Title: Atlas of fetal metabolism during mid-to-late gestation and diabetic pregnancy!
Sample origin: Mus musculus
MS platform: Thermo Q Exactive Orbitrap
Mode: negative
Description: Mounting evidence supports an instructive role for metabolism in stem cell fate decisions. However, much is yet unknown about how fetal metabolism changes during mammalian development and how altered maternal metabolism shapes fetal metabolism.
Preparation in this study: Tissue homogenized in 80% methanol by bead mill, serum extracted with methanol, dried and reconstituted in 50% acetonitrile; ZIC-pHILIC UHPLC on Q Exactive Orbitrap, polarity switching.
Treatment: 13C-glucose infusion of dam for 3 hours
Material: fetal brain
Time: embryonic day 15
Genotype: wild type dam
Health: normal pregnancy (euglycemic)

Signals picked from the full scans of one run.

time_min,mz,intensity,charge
2.99,119.0699,2.1e4,-
2.99,182.9269,2.0e4,-
2.99,164.9839,1.7e4,-
2.99,445.0767,1.7e4,-
2.99,164.0282,1.6e4,-
2.99,167.0447,1.4e4,-
3.04,227.0661,1.5e5,1
3.04,162.0215,9.0e4,-
3.04,290.0621,5.6e4,-
3.04,255.0878,4.8e4,-
3.04,158.0445,4.6e4,-
3.04,252.0866,3.8e4,-
3.04,309.1115,2.9e4,-
3.04,281.0884,2.6e4,-
3.04,397.1712,2.5e4,-
3.04,460.1920,2.5e4,-
3.04,152.0449,2.4e4,-
3.04,136.9977,2.0e4,-
3.04,320.8941,1.8e4,-
3.04,249.0484,1.5e4,-
3.10,446.1764,1.1e5,1
3.10,186.0392,3.7e4,-
3.10,462.0921,2.2e4,-
3.10,182.9426,1.9e4,-
3.15,182.9549,9.4e4,-
3.15,103.9187,5.0e4,-
3.15,162.0668,4.0e4,-
3.15,261.0429,3.7e4,-
3.15,160.0963,2.9e4,-
3.15,222.0761,2.8e4,-
3.15,111.0069,2.8e4,-
3.15,138.0181,2.7e4,-
3.15,186.1487,2.5e4,-
3.15,310.1147,2.4e4,-
3.15,174.9532,1.5e4,-
3.15,704.3911,1.3e4,-
3.20,163.0701,1.1e5,-
3.20,298.9124,4.7e4,-
3.20,218.0936,3.5e4,-
3.20,149.0453,3.5e4,-
3.20,436.1130,3.1e4,-
3.20,230.1385,2.4e4,-
3.20,188.1554,1.5e4,-
3.20,134.9715,1.4e4,-
3.26,281.0980,1.8e5,1
3.26,262.0663,5.2e4,-
3.26,146.0806,3.9e4,-
3.26,182.9458,2.5e4,-
3.26,179.0336,2.3e4,-
3.26,200.0019,1.9e4,-
3.26,112.0388,1.8e4,-
3.26,297.9162,1.7e4,-
3.26,218.0587,1.6e4,-
3.26,136.9898,1.5e4,-
3.26,244.0988,1.4e4,-
3.31,392.0673,1.8e5,1
3.31,183.0299,9.4e4,-
3.31,163.0168,8.3e4,-
3.31,259.0133,8.2e4,-
3.31,218.1888,5.3e4,-
3.31,218.0912,5.0e4,-
3.31,321.0794,2.9e4,-
3.31,182.0448,2.9e4,-
3.31,256.0582,2.8e4,-
3.31,399.0566,2.2e4,-
3.31,111.0495,2.2e4,-
3.31,218.1164,2.0e4,-
3.31,136.0059,1.7e4,-
3.31,411.0882,1.5e4,-
3.31,111.0145,1.5e4,-
3.36,240.0842,2.1e5,1
3.36,212.0010,1.4e5,-
3.36,322.0758,1.1e5,-
3.36,400.0528,8.7e4,1
3.36,198.9529,8.4e4,-
3.36,132.0109,8.0e4,-
3.36,258.9200,6.5e4,-
3.36,182.9863,6.4e4,-
3.36,215.0663,3.8e4,-
3.36,254.0792,3.5e4,-
3.36,456.2335,3.5e4,-
3.36,257.0768,3.3e4,-
3.36,451.1716,3.2e4,-
3.36,208.0274,3.0e4,-
3.36,151.0111,2.6e4,-
3.36,459.1945,2.4e4,-
3.36,219.0999,2.2e4,-
3.36,164.0735,1.7e4,-
3.36,314.1348,1.5e4,-
3.36,422.0349,1.4e4,-
3.42,73.0280,9.7e4,-
3.42,429.1894,6.9e4,1
3.42,218.1352,6.6e4,-
3.42,188.0551,6.0e4,-
3.42,202.0709,4.9e4,-
3.42,266.0885,3.3e4,-
3.42,445.1982,2.3e4,-
3.42,166.0600,1.9e4,-
3.42,236.0036,1.4e4,-
3.47,144.0286,1.1e5,1
3.47,218.0668,6.8e4,-
3.47,184.9666,6.3e4,-
3.47,180.0323,5.5e4,-
3.47,180.0401,5.0e4,-
3.47,218.0154,4.6e4,-
3.47,409.1814,2.9e4,-
3.47,197.9565,2.4e4,-
3.47,363.1395,2.2e4,-
3.47,218.0881,2.0e4,-
3.47,207.0863,1.8e4,-
3.52,182.9371,1.2e5,-
3.52,218.1112,3.8e4,-
3.52,133.0594,3.1e4,-
3.52,344.1451,1.8e4,-
3.58,164.0009,2.0e5,-
3.58,218.1393,5.2e4,-
3.58,243.0799,5.0e4,-
3.58,256.0929,4.0e4,-
3.58,394.0909,4.0e4,-
3.58,167.0151,3.1e4,-
3.58,182.9977,2.3e4,-
3.63,161.0076,2.1e5,1
3.63,193.0808,1.9e5,-
3.63,408.1133,8.0e4,1
3.63,88.0389,7.3e4,-
3.63,110.9742,2.5e4,-
3.63,371.0369,2.2e4,-
3.63,203.0915,1.7e4,-
3.63,400.1361,1.5e4,-
3.68,187.9985,1.1e5,-
3.68,182.9348,1.1e5,-
3.68,79.9554,8.7e4,-
3.68,165.9925,8.0e4,-
3.68,166.0384,7.5e4,-
3.68,142.0494,7.4e4,-
3.68,181.0257,6.7e4,-
3.68,144.0650,6.4e4,-
3.68,166.0239,5.4e4,-
3.68,210.9848,4.6e4,-
3.68,184.9319,4.1e4,-
3.68,400.0903,3.7e4,-
3.68,417.9591,3.1e4,-
3.68,370.9535,3.0e4,-
3.68,147.0647,3.0e4,-
3.68,166.0256,2.4e4,-
3.68,184.9683,2.2e4,-
3.68,489.1006,2.1e4,-
3.68,443.9553,2.1e4,-
3.68,306.0254,1.7e4,-
3.68,407.1091,1.7e4,-
3.68,166.0018,1.5e4,-
3.68,355.0601,1.5e4,-
3.68,178.9926,1.4e4,-
3.68,250.9774,1.4e4,-
3.68,416.0991,1.4e4,-
3.68,249.9993,1.4e4,-
3.68,212.0530,1.3e4,-
3.73,339.9817,1.7e5,1
3.73,216.0864,6.6e4,-
3.73,377.1043,5.4e4,-
3.73,167.0160,4.7e4,-
3.73,100.0025,4.0e4,-
3.73,72.9916,3.3e4,-
3.73,170.0192,3.2e4,-
3.73,227.9911,2.7e4,-
3.73,355.0240,2.6e4,-
3.73,327.0838,2.3e4,-
3.73,357.0960,2.2e4,-
3.73,301.0715,2.1e4,-
3.73,461.9658,2.0e4,-
3.73,161.0805,1.7e4,-
3.73,378.0096,1.7e4,-
3.73,203.1025,1.5e4,-
3.73,422.0723,1.4e4,-
3.79,166.0093,6.1e4,-
3.79,166.0107,5.8e4,-
3.79,276.9306,5.4e4,-
3.79,166.0453,3.6e4,-
3.79,182.9951,3.0e4,-
3.79,166.0075,2.3e4,-
3.79,298.1048,1.8e4,-
3.79,386.0386,1.7e4,-
3.79,157.0603,1.6e4,-
3.84,182.9356,1.2e5,-
3.84,105.0452,7.2e4,-
3.84,166.0722,6.5e4,-
3.84,183.0413,5.6e4,-
3.84,336.8973,3.9e4,-
3.84,190.0165,3.9e4,-
3.84,184.9513,3.3e4,-
3.84,250.0744,2.5e4,-
3.84,203.0312,2.2e4,-
3.84,340.0329,2.0e4,-
3.84,251.0775,1.9e4,-
3.84,208.0602,1.6e4,-
3.89,182.8964,9.8e4,-
3.89,165.9943,7.7e4,-
3.89,165.9591,5.9e4,-
3.89,199.0373,3.9e4,-
3.89,74.0229,2.6e4,-
3.89,163.0385,2.6e4,-
3.89,379.1706,2.5e4,-
3.89,226.9527,1.5e4,-
3.95,92.0226,2.2e5,-
3.95,178.0165,2.2e5,-
3.95,106.9421,7.4e4,-
3.95,164.0466,6.4e4,-
3.95,92.0283,5.3e4,-
3.95,164.0140,4.8e4,-
3.95,164.0634,4.7e4,-
3.95,82.9525,3.3e4,-
3.95,351.1313,2.9e4,-
3.95,258.0609,2.0e4,-
4.00,462.1712,1.5e5,1
4.00,327.0223,9.9e4,-
4.00,147.0434,9.8e4,-
4.00,350.1078,8.2e4,-
4.00,166.0413,6.0e4,-
4.00,338.0357,6.0e4,-
4.00,440.0961,5.6e4,-
4.00,150.0215,4.8e4,-
4.00,411.1074,4.1e4,-
4.00,422.0859,3.2e4,-
4.00,110.0344,3.1e4,-
4.00,165.0675,2.9e4,-
4.00,279.0669,2.4e4,-
4.00,234.0971,2.0e4,-
4.05,90.0168,2.4e5,-
4.05,90.0354,2.1e5,1
4.05,87.0073,1.8e5,-
4.05,425.1186,1.5e5,1
4.05,90.0233,1.2e5,-
4.05,192.0642,8.2e4,-
4.05,92.0387,7.3e4,-
4.05,164.0925,5.9e4,-
4.05,164.0565,4.5e4,-
4.05,340.0820,4.1e4,-
4.05,437.1496,3.7e4,-
4.05,204.0627,3.7e4,-
4.05,273.9846,3.5e4,-
4.05,258.0780,3.3e4,-
4.05,133.0298,3.3e4,-
4.05,192.9967,3.1e4,-
4.05,366.9618,2.8e4,-
4.05,415.0649,2.6e4,-
4.05,415.1026,2.4e4,-
4.10,89.0276,2.3e5,1
4.10,188.0504,1.7e5,-
4.10,341.0781,1.5e5,1
4.10,434.1398,9.2e4,1
4.10,111.0062,6.9e4,-
4.10,286.0670,6.5e4,-
4.10,115.0190,6.5e4,-
4.10,344.0883,6.0e4,-
4.10,437.0657,5.8e4,-
4.10,110.9873,5.7e4,-
4.10,91.0533,5.0e4,-
4.10,111.0144,4.5e4,-
4.10,210.0793,3.9e4,-
4.10,201.0563,3.9e4,-
4.10,182.9286,3.7e4,-
4.10,281.0170,3.4e4,-
4.10,118.0291,2.9e4,-
4.10,110.0232,2.7e4,-
4.10,239.0331,2.6e4,-
4.10,425.0951,2.5e4,-
4.10,182.9797,2.4e4,-
4.10,167.0524,2.4e4,-
4.10,361.1492,2.4e4,-
4.15,404.1294,2.3e5,1
4.15,92.0101,2.2e5,-
4.15,90.0487,1.9e5,-
4.15,487.1298,1.7e5,1
4.15,454.1483,1.7e5,1
4.15,91.0524,1.4e5,-
4.15,296.0988,8.2e4,-
4.15,305.0355,8.1e4,-
4.15,333.0927,7.6e4,-
4.15,93.0338,5.9e4,-
4.15,291.9950,5.2e4,-
4.15,328.0444,5.1e4,-
4.15,495.1157,3.7e4,-
4.15,93.0371,3.6e4,-
4.15,509.1113,3.2e4,-
4.15,309.0328,3.0e4,-
4.15,95.0035,2.7e4,-
4.15,269.9782,2.0e4,-
4.15,94.9914,1.9e4,-
4.21,288.9849,1.5e5,-
4.21,183.0274,1.1e5,-
4.21,217.0340,8.4e4,-
4.21,327.0433,7.5e4,-
4.21,270.9745,6.8e4,-
4.21,287.9887,5.4e4,-
4.21,476.1298,5.1e4,-
4.21,233.0827,4.9e4,-
4.21,112.0155,4.0e4,-
4.21,246.0712,4.0e4,-
4.21,365.0450,3.6e4,-
4.21,334.0959,3.1e4,-
4.21,172.0600,2.9e4,-
4.21,166.1095,2.7e4,-
4.21,336.1029,2.7e4,-
4.21,235.0813,2.2e4,-
4.21,88.0107,2.2e4,-
4.21,80.0102,2.1e4,-
4.26,182.9909,1.1e5,-
4.26,223.0381,1.1e5,-
4.26,111.0314,8.1e4,-
4.26,481.1919,7.6e4,1
4.26,425.0116,7.2e4,-
4.26,174.0393,5.3e4,-
4.26,111.0224,4.8e4,-
4.26,89.0022,4.5e4,-
4.26,278.0694,3.0e4,-
4.26,148.0600,2.9e4,-
4.26,94.9890,2.9e4,-
4.26,89.0927,2.9e4,-
4.31,379.0993,2.0e5,-
4.31,279.0379,1.7e5,1
4.31,413.1664,1.2e5,-
4.31,435.0881,1.1e5,1
4.31,174.0758,4.3e4,-
4.31,184.9872,3.9e4,-
4.31,99.0070,3.4e4,-
4.31,323.0636,3.1e4,-
4.31,249.1485,2.5e4,-
4.31,170.0809,2.1e4,-
4.36,224.0213,2.0e5,-
4.36,157.0116,1.4e5,-
4.36,222.0146,9.2e4,-
4.36,223.0179,7.5e4,-
4.36,339.0489,7.4e4,-
4.36,94.0485,4.7e4,-
4.36,145.0127,4.4e4,-
4.36,217.0512,3.8e4,-
4.36,239.0389,3.6e4,-
4.36,293.0507,3.3e4,-
4.36,78.9939,2.2e4,-
4.36,173.9561,2.1e4,-
4.36,135.0467,1.8e4,-
4.36,118.0211,1.7e4,-
4.42,374.1555,1.7e5,1
4.42,92.0448,1.2e5,-
4.42,298.0227,1.1e5,-
4.42,130.0689,9.8e4,-
4.42,226.0821,9.0e4,-
4.42,151.9801,8.1e4,-
4.42,346.1176,7.9e4,-
4.42,90.0496,7.2e4,-
4.42,451.1454,7.0e4,-
4.42,169.0161,6.6e4,-
4.42,92.0460,5.0e4,-
4.42,110.9882,4.4e4,-
4.42,461.1505,4.2e4,-
4.42,152.9995,3.9e4,-
4.42,197.0042,3.6e4,-
4.42,363.0888,3.6e4,-
4.42,398.0864,3.0e4,-
4.42,184.0713,2.8e4,-
4.42,393.0708,2.5e4,-
4.42,113.0340,2.0e4,-
4.47,89.0350,1.4e5,-
4.47,183.0301,9.3e4,-
4.47,130.1261,8.4e4,-
4.47,79.9555,7.9e4,-
4.47,325.9661,5.7e4,-
4.47,342.0124,4.7e4,-
4.47,218.0658,4.3e4,-
4.47,111.0501,3.6e4,-
4.47,375.1132,3.2e4,-
4.47,131.0828,3.2e4,-
4.47,185.0279,3.1e4,-
4.47,196.0715,2.8e4,-
4.47,136.0267,2.3e4,-
4.47,106.9793,2.2e4,-
4.47,160.9479,2.2e4,-
4.47,197.0207,2.2e4,-
4.47,305.1357,2.1e4,-
4.47,286.0546,1.8e4,-
4.47,166.0646,1.7e4,-
4.52,207.0761,1.4e5,-
4.52,92.0244,9.8e4,-
4.52,152.0206,7.2e4,-
4.52,173.9827,3.6e4,-
4.52,324.0735,2.9e4,-
4.52,201.1118,2.7e4,-
4.52,446.1762,2.6e4,-
4.52,103.9186,2.6e4,-
4.58,220.0918,1.8e5,1
4.58,218.0851,1.3e5,-
4.58,130.1013,1.0e5,-
4.58,161.0440,7.8e4,-
4.58,308.0725,6.9e4,-
4.58,309.0667,6.8e4,-
4.58,270.1010,6.5e4,-
4.58,411.1254,4.8e4,-
4.58,280.0775,4.5e4,-
4.58,311.0734,3.7e4,-
4.58,310.0704,3.1e4,-
